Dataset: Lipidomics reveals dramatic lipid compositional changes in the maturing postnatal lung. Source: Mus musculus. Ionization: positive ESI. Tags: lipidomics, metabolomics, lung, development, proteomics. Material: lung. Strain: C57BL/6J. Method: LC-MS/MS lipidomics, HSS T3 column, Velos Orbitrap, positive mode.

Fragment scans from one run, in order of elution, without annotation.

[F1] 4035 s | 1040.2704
355.067(1.00)|299.059(0.76)|359.025(0.67)|221.082(0.55)|149.044(0.50)|225.041(0.45)|281.049(0.43)|285.007(0.43)|239.093(0.35)|415.034(0.29)|341.015(0.27)|344.973(0.20)|167.054(0.15)|429.086(0.12)|184.072(0.11)|400.982(0.10)|418.990(0.09)|227.021(0.06)

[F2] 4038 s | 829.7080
183.981(1.00)|811.671(0.24)|812.663(0.18)

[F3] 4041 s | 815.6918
799.658(1.00)|183.965(0.95)|545.443(0.82)|573.477(0.81)|519.426(0.66)|798.718(0.22)|599.461(0.17)|184.912(0.14)|781.687(0.12)|517.502(0.05)|547.509(0.04)

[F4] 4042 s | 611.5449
327.178(1.00)|356.076(0.73)|267.232(0.50)|355.068(0.47)|551.446(0.40)|285.258(0.23)|357.042(0.22)|593.526(0.20)|594.448(0.19)|553.371(0.18)|269.211(0.13)|538.430(0.13)|416.147(0.12)|578.205(0.12)|213.135(0.09)|569.659(0.07)|177.114(0.07)|241.075(0.07)

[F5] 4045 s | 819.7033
184.041(1.00)|802.721(0.93)|521.494(0.26)|185.046(0.22)|547.532(0.21)|522.452(0.19)|575.547(0.17)|576.626(0.17)|602.519(0.14)|520.488(0.14)|601.536(0.14)|819.703(0.12)|548.535(0.11)|574.540(0.09)|784.757(0.08)|801.689(0.08)|546.535(0.08)|600.564(0.05)

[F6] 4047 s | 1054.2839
299.060(1.00)|149.044(0.88)|225.041(0.78)|359.026(0.74)|285.008(0.73)|221.083(0.72)|281.049(0.56)|355.067(0.52)|239.093(0.45)|344.974(0.38)|167.054(0.35)|341.016(0.28)|400.982(0.17)|418.992(0.13)|415.034(0.12)|283.028(0.10)|266.997(0.08)|324.983(0.07)

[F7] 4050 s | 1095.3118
490.558(1.00)|810.650(0.94)|1050.257(0.94)|440.211(0.89)|394.419(0.86)|1036.707(0.86)|512.467(0.76)|885.653(0.67)|828.507(0.62)|948.779(0.48)|990.833(0.39)|1034.023(0.39)|911.049(0.36)|506.490(0.36)|416.025(0.32)|811.873(0.27)|321.370(0.24)|1077.055(0.24)

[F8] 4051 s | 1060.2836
356.976(1.00)|357.969(0.64)|355.030(0.52)|355.975(0.46)|282.944(0.44)|359.013(0.39)|281.014(0.35)|432.098(0.32)|433.106(0.32)|507.065(0.31)|281.983(0.29)|431.020(0.28)|284.025(0.25)|506.078(0.23)|505.129(0.17)|429.127(0.16)|430.020(0.16)|343.024(0.15)

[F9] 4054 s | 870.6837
184.022(1.00)|853.706(0.18)|569.525(0.08)|591.621(0.06)|643.473(0.05)|685.693(0.05)|852.638(0.04)|601.505(0.04)|551.551(0.04)|549.518(0.04)

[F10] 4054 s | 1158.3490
237.017(1.00)|506.274(0.60)|311.117(0.40)|507.307(0.35)|1052.274(0.29)|355.019(0.25)|429.070(0.25)|430.056(0.24)|682.280(0.24)|508.419(0.24)|238.039(0.23)|385.111(0.22)|341.048(0.22)|756.204(0.22)|830.273(0.21)|371.166(0.20)|281.045(0.18)|445.035(0.18)

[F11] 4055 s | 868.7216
851.705(1.00)|548.472(0.49)|549.479(0.44)|547.460(0.21)|601.497(0.13)|571.451(0.11)|623.481(0.10)|599.472(0.09)|603.531(0.09)|602.550(0.08)|574.536(0.08)|833.649(0.08)|575.563(0.08)|570.465(0.08)|600.514(0.07)|851.034(0.07)|573.470(0.07)|184.021(0.06)

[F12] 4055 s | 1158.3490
237.004(1.00)|506.274(0.60)|311.067(0.47)|355.029(0.33)|507.348(0.31)|280.972(0.28)|459.064(0.20)|371.021(0.19)|429.063(0.19)|607.124(0.18)|977.041(0.17)|681.170(0.16)|1051.239(0.16)|385.101(0.16)|903.272(0.14)|533.066(0.14)|445.080(0.13)|341.003(0.12)

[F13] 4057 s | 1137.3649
506.318(1.00)|1121.860(0.40)|1078.997(0.26)|531.448(0.24)|1120.094(0.22)|513.499(0.22)|729.601(0.20)|485.345(0.18)|378.383(0.14)|794.806(0.14)|529.657(0.13)|1054.453(0.13)|603.652(0.13)|796.607(0.12)|545.526(0.11)|367.238(0.10)|512.492(0.10)|754.545(0.10)

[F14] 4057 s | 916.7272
571.469(1.00)|899.656(0.83)|597.485(0.37)|617.511(0.24)|601.523(0.21)|857.614(0.20)|623.517(0.19)|881.759(0.17)|643.476(0.15)|573.490(0.13)|311.227(0.13)|621.456(0.13)|645.474(0.12)|595.473(0.12)|599.495(0.11)|313.233(0.10)|603.600(0.10)|619.492(0.07)

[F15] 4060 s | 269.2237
213.095(1.00)|175.138(0.37)|189.082(0.33)|93.065(0.32)|173.099(0.30)|177.207(0.28)|199.070(0.28)|187.105(0.25)|227.106(0.20)|161.157(0.19)|95.040(0.18)|251.208(0.18)|109.020(0.16)|107.087(0.15)|159.099(0.14)|121.057(0.14)|185.110(0.14)|147.146(0.13)

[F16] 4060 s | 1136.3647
508.377(1.00)|1118.083(0.83)|507.290(0.38)|748.290(0.36)|506.414(0.35)|1076.877(0.31)|1076.030(0.21)|509.400(0.21)|1119.142(0.20)|1077.875(0.17)|327.043(0.17)|498.561(0.17)|1099.957(0.16)|342.001(0.15)|550.502(0.14)|528.340(0.14)|524.390(0.14)|510.415(0.14)

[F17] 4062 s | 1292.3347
237.077(1.00)|238.078(0.16)|223.062(0.15)|1233.530(0.08)|149.044(0.05)|452.982(0.05)|1224.709(0.05)|131.961(0.04)|552.066(0.04)|474.271(0.04)|531.974(0.04)

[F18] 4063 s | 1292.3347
355.011(1.00)|978.303(0.81)|429.047(0.79)|607.375(0.43)|311.130(0.40)|459.105(0.39)|533.222(0.38)|503.121(0.38)|371.141(0.38)|341.030(0.36)|356.077(0.35)|460.065(0.35)|977.186(0.33)|385.155(0.33)|608.209(0.32)|1261.297(0.31)|681.282(0.30)|281.016(0.24)

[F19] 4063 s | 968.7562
649.498(1.00)|951.667(0.75)|623.501(0.30)|671.497(0.23)|621.441(0.22)|647.508(0.14)|337.172(0.08)|651.489(0.06)|933.750(0.06)|622.465(0.05)|673.561(0.05)

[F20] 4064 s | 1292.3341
429.090(1.00)|281.035(0.48)|459.156(0.40)|311.070(0.38)|503.139(0.35)|607.187(0.35)|977.370(0.35)|355.083(0.32)|829.286(0.30)|371.157(0.27)|1243.259(0.27)|1260.359(0.24)|681.231(0.22)|445.019(0.19)|340.946(0.19)|903.290(0.13)|326.924(0.13)|755.137(0.11)

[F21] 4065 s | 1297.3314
1265.380(1.00)|683.218(0.93)|371.201(0.79)|982.252(0.69)|343.054(0.66)|357.126(0.60)|356.091(0.59)|432.156(0.52)|1264.181(0.52)|504.976(0.48)|385.349(0.42)|710.783(0.41)|637.687(0.41)|684.218(0.41)|358.070(0.40)|506.379(0.40)|833.172(0.39)|536.159(0.39)

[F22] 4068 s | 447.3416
289.049(1.00)|141.049(0.67)|307.107(0.31)|85.060(0.18)|99.074(0.18)|149.013(0.07)|431.057(0.04)

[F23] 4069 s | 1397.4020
237.077(1.00)|238.078(0.18)|223.062(0.12)|239.075(0.11)|311.095(0.08)|149.043(0.06)|163.060(0.06)|225.039(0.05)|109.068(0.05)|511.293(0.05)|646.081(0.04)|484.353(0.04)|1224.994(0.04)|374.447(0.04)|573.221(0.04)|583.692(0.04)

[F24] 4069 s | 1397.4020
237.077(1.00)|238.077(0.16)|223.062(0.11)|163.060(0.05)|311.098(0.05)

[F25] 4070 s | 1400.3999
237.077(1.00)|238.077(0.27)|239.075(0.21)|223.061(0.13)|163.060(0.08)|762.415(0.08)|1185.417(0.07)|270.738(0.07)|1373.147(0.07)|499.290(0.07)|360.238(0.07)|430.057(0.06)|166.197(0.06)|135.037(0.05)

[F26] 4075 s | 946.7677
929.749(1.00)|649.504(0.20)|598.500(0.20)|599.530(0.19)|651.546(0.17)|650.534(0.17)|648.508(0.15)|597.534(0.07)|911.685(0.06)|647.460(0.05)

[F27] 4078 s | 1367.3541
237.077(1.00)|238.078(0.24)|239.073(0.15)|1297.255(0.09)|1233.561(0.08)|706.233(0.08)|1329.592(0.07)|1156.778(0.06)|241.204(0.06)|167.052(0.06)|1315.646(0.06)|250.064(0.06)|1308.962(0.06)|625.958(0.06)|597.395(0.06)|309.030(0.05)|120.049(0.05)

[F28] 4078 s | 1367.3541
1128.343(1.00)|355.073(0.84)|311.086(0.74)|431.154(0.44)|533.005(0.44)|430.093(0.39)|429.115(0.39)|312.201(0.34)|503.126(0.32)|340.946(0.30)|1052.641(0.30)|684.163(0.29)|1337.451(0.29)|681.167(0.26)|980.349(0.25)|534.143(0.24)|757.262(0.23)|682.260(0.23)

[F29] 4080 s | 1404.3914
1355.402(1.00)|1354.782(0.28)|1131.232(0.06)

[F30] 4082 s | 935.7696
918.750(1.00)|634.628(0.71)|606.647(0.62)|633.446(0.39)|900.782(0.31)|605.627(0.26)|636.660(0.23)|917.735(0.22)|608.556(0.12)|638.628(0.11)|875.971(0.11)|574.635(0.10)|599.672(0.09)|654.464(0.08)|655.707(0.08)|651.593(0.08)|683.357(0.08)|589.555(0.08)

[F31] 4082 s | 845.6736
828.685(1.00)|184.029(0.88)|548.550(0.18)|600.564(0.13)|572.385(0.12)|547.508(0.12)|577.592(0.12)|550.498(0.12)|576.537(0.12)|185.014(0.11)|704.664(0.10)|575.600(0.10)|578.459(0.09)|549.534(0.08)|810.766(0.08)|571.497(0.08)|599.574(0.07)|552.568(0.06)

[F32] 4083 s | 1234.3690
311.060(1.00)|979.043(0.86)|1053.165(0.74)|357.115(0.65)|355.132(0.63)|1127.439(0.62)|535.149(0.62)|312.093(0.58)|386.105(0.53)|429.132(0.52)|371.206(0.52)|459.044(0.50)|980.277(0.50)|460.245(0.48)|505.088(0.48)|1202.567(0.36)|1201.625(0.33)|608.306(0.31)

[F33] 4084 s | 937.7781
877.711(1.00)|920.808(0.27)|599.574(0.21)|919.957(0.17)|597.498(0.17)|878.627(0.14)|681.601(0.13)|657.435(0.11)|576.540(0.10)|658.469(0.10)|638.573(0.10)|655.659(0.10)|635.471(0.09)|902.630(0.08)|653.626(0.08)|575.534(0.08)|639.651(0.07)|879.726(0.06)

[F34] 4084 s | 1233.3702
311.104(1.00)|430.063(0.40)|355.222(0.37)|608.342(0.33)|459.231(0.31)|1126.371(0.30)|312.069(0.30)|978.258(0.27)|830.203(0.25)|371.121(0.25)|1215.109(0.24)|904.272(0.23)|429.155(0.21)|883.028(0.19)|446.112(0.17)|533.331(0.17)|1200.265(0.17)|606.358(0.15)

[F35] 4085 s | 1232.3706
428.979(1.00)|533.165(0.89)|977.383(0.78)|311.162(0.77)|903.290(0.74)|341.112(0.62)|385.069(0.56)|503.136(0.52)|829.346(0.50)|1200.224(0.46)|355.018(0.42)|459.137(0.40)|266.922(0.37)|755.320(0.34)|324.961(0.30)|1213.744(0.23)|281.065(0.23)|369.211(0.22)

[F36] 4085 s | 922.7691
575.511(1.00)|595.470(0.96)|905.806(0.93)|669.501(0.92)|577.527(0.85)|576.496(0.76)|643.441(0.72)|574.511(0.35)|777.741(0.29)|621.569(0.26)|649.609(0.26)|493.410(0.24)|507.429(0.20)|467.423(0.19)|737.756(0.19)|735.728(0.17)|904.833(0.17)|602.460(0.15)

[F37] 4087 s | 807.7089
184.072(1.00)|185.076(0.12)|210.111(0.09)

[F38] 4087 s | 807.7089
184.022(1.00)|790.688(0.74)|789.608(0.66)|527.386(0.54)|577.608(0.46)|210.033(0.45)|548.257(0.44)|549.539(0.40)|772.685(0.36)|576.534(0.34)|513.448(0.29)|550.527(0.29)|578.507(0.29)|562.451(0.28)|525.472(0.27)|590.553(0.26)|580.446(0.25)|605.533(0.21)

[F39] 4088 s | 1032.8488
613.687(1.00)|614.647(0.85)|264.240(0.80)|1014.916(0.63)|999.832(0.47)|1015.794(0.46)|631.904(0.44)|612.738(0.37)|615.694(0.32)|748.507(0.31)|265.308(0.30)|892.005(0.30)|996.922(0.28)|775.769(0.27)|632.657(0.26)|630.744(0.26)|997.916(0.26)|841.888(0.25)

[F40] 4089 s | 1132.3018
431.010(1.00)|355.048(0.77)|357.014(0.74)|429.058(0.73)|430.031(0.66)|356.090(0.58)|432.047(0.32)|343.005(0.27)|341.962(0.26)|433.011(0.25)|505.196(0.25)|340.907(0.23)|280.977(0.21)|357.984(0.20)|283.037(0.20)|1115.224(0.18)|506.127(0.17)|327.015(0.17)

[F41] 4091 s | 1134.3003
431.111(1.00)|357.048(0.75)|432.091(0.62)|433.106(0.60)|430.174(0.56)|355.051(0.49)|356.123(0.45)|358.067(0.42)|342.031(0.31)|342.977(0.31)|429.142(0.30)|283.020(0.29)|359.125(0.28)|506.216(0.25)|281.009(0.24)|507.203(0.21)|282.036(0.19)|343.995(0.19)

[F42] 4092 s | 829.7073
813.702(1.00)|573.477(0.47)|184.012(0.37)|535.462(0.25)|533.432(0.22)|559.570(0.22)|585.484(0.19)|601.516(0.17)|689.658(0.17)|571.459(0.17)|812.859(0.17)|795.679(0.12)|547.472(0.12)|545.465(0.10)|561.487(0.10)|575.589(0.09)|557.427(0.09)|599.485(0.08)

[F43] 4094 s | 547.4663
547.473(1.00)|319.249(0.58)|237.188(0.47)|263.192(0.38)|473.448(0.20)|211.144(0.20)|285.214(0.19)|311.231(0.15)|245.183(0.14)|135.075(0.13)|219.144(0.11)|149.094(0.10)|163.120(0.09)|293.239(0.09)|123.059(0.08)|137.057(0.07)|121.088(0.07)|265.247(0.06)

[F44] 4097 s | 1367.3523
237.077(1.00)|238.079(0.13)|223.061(0.12)|1297.494(0.09)|891.788(0.07)|1184.312(0.07)|1167.754(0.07)|425.344(0.06)|1120.579(0.06)|359.023(0.06)|387.349(0.06)|583.074(0.06)|575.770(0.06)|187.019(0.06)|1097.945(0.06)|225.812(0.06)|457.470(0.06)|677.291(0.05)

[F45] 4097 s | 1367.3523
311.075(1.00)|429.112(0.95)|978.185(0.93)|1052.296(0.92)|1334.392(0.87)|430.190(0.86)|682.177(0.78)|341.064(0.65)|607.128(0.65)|355.052(0.58)|281.041(0.55)|356.198(0.49)|326.255(0.48)|385.129(0.45)|312.122(0.42)|371.028(0.40)|829.455(0.40)|446.159(0.40)

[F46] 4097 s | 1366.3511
355.125(1.00)|429.019(0.95)|681.210(0.65)|311.073(0.62)|371.014(0.56)|903.161(0.52)|607.240(0.49)|977.166(0.48)|1051.278(0.47)|385.103(0.41)|755.262(0.38)|1333.320(0.36)|829.192(0.36)|340.945(0.35)|459.153(0.35)|503.161(0.35)|1317.330(0.24)|533.142(0.21)

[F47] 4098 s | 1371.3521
237.077(1.00)|238.078(0.39)|239.074(0.38)|240.075(0.08)|1127.179(0.07)|255.995(0.06)|926.433(0.06)|418.191(0.06)|575.021(0.06)|1314.945(0.05)|398.660(0.05)|241.078(0.05)|931.780(0.05)|287.259(0.05)|431.013(0.05)|931.860(0.05)|140.860(0.05)|1044.456(0.05)

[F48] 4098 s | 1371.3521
1338.197(1.00)|431.131(0.88)|430.015(0.85)|356.102(0.52)|1056.368(0.51)|459.116(0.50)|354.986(0.47)|503.154(0.43)|831.242(0.43)|833.148(0.40)|979.207(0.38)|429.004(0.36)|1339.433(0.35)|609.241(0.35)|1054.258(0.34)|445.207(0.33)|460.149(0.33)|327.045(0.32)

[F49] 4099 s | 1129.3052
355.067(1.00)|221.083(0.98)|149.044(0.75)|359.025(0.73)|299.059(0.73)|225.041(0.61)|281.049(0.49)|239.093(0.49)|285.007(0.48)|356.068(0.47)|360.026(0.36)|341.014(0.32)|167.054(0.22)|300.060(0.21)|415.031(0.21)|344.973(0.18)|429.087(0.16)|240.091(0.16)

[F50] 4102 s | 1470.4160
1421.259(1.00)|1199.311(0.12)|607.230(0.11)|977.394(0.06)|1200.947(0.06)|829.328(0.05)|1407.407(0.04)

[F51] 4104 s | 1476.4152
1427.401(1.00)|1426.417(0.18)|1053.553(0.11)|1203.720(0.11)|1055.213(0.11)|905.232(0.09)|1457.951(0.06)|538.099(0.06)|1425.384(0.06)|907.479(0.05)

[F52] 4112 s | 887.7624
870.709(1.00)|616.575(0.34)|590.574(0.27)|852.779(0.26)|589.525(0.23)|869.923(0.21)|607.593(0.19)|615.602(0.18)|573.534(0.17)|574.612(0.16)|609.500(0.12)|621.489(0.11)|619.486(0.10)|605.476(0.10)|600.544(0.09)|827.767(0.08)|591.487(0.05)|606.899(0.04)

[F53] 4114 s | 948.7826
931.745(1.00)|651.513(0.29)|650.523(0.24)|601.506(0.19)|600.487(0.18)|599.511(0.09)|649.506(0.09)|913.786(0.07)

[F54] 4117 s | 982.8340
637.592(1.00)|950.891(0.84)|965.857(0.79)|964.862(0.48)|649.607(0.34)|635.614(0.22)|922.890(0.22)|339.309(0.20)|504.071(0.18)|683.508(0.17)|281.093(0.16)|429.118(0.15)|227.261(0.14)|282.972(0.14)|220.989(0.12)|267.085(0.11)|299.298(0.10)|601.138(0.10)

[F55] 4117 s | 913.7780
896.727(1.00)|895.793(0.71)|854.730(0.38)|633.672(0.27)|853.784(0.23)|878.813(0.21)|548.559(0.19)|348.398(0.16)|547.435(0.14)|685.531(0.14)|573.622(0.13)|619.535(0.11)|871.878(0.10)|635.711(0.10)|549.566(0.09)|659.572(0.09)|631.667(0.09)|591.688(0.08)

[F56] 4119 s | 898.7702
881.749(1.00)|601.482(0.32)|600.483(0.28)|599.490(0.09)|880.896(0.07)|863.686(0.04)

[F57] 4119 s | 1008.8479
990.827(1.00)|976.927(0.65)|991.621(0.44)|663.592(0.35)|973.193(0.29)|930.903(0.23)|685.728(0.21)|868.177(0.20)|573.487(0.18)|690.853(0.18)|976.158(0.16)|601.636(0.15)|599.447(0.15)|921.422(0.14)|611.839(0.14)|648.508(0.14)|867.052(0.13)|842.619(0.12)

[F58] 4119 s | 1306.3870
355.136(1.00)|311.171(0.82)|1126.312(0.80)|445.246(0.77)|1052.309(0.61)|312.019(0.60)|903.272(0.60)|1200.295(0.59)|829.688(0.54)|280.920(0.54)|756.132(0.52)|371.073(0.48)|608.255(0.38)|689.462(0.37)|295.209(0.35)|904.183(0.35)|327.046(0.33)|1053.142(0.31)

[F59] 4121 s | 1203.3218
355.125(1.00)|429.049(0.97)|431.062(0.68)|281.088(0.63)|340.963(0.61)|430.174(0.54)|503.147(0.52)|504.156(0.42)|356.139(0.31)|357.078(0.29)|341.957(0.22)|505.162(0.22)|282.052(0.21)|343.076(0.21)|1187.261(0.20)|266.966(0.17)|326.980(0.16)|1171.322(0.16)

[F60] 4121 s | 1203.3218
429.009(1.00)|355.008(0.80)|430.003(0.57)|503.037(0.54)|280.992(0.53)|341.006(0.45)|356.006(0.36)|504.152(0.32)|1170.171(0.25)|282.006(0.20)|342.016(0.20)|324.953(0.13)|267.000(0.13)|1186.217(0.12)|264.976(0.08)|326.089(0.08)|248.965(0.06)|326.961(0.06)
